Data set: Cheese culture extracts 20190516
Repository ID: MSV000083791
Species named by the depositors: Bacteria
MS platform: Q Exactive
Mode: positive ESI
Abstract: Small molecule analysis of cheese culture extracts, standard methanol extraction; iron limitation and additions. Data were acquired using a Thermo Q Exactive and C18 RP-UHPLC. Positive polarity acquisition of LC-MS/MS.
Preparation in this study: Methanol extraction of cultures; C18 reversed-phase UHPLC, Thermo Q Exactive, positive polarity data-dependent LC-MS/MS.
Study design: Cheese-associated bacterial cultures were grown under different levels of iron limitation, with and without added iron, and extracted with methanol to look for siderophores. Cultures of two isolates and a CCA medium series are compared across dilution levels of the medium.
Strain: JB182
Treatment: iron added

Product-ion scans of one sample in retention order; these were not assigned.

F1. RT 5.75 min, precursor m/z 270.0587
productMz: [270.0588,242.0275,186.2220]
rel: [999,920,37]

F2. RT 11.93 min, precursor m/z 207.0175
productMz: [207.0176,184.0017,165.9911,156.9908,138.9801,133.9747,116.9720,115.9642]
rel: [33,180,81,157,21,616,65,999]
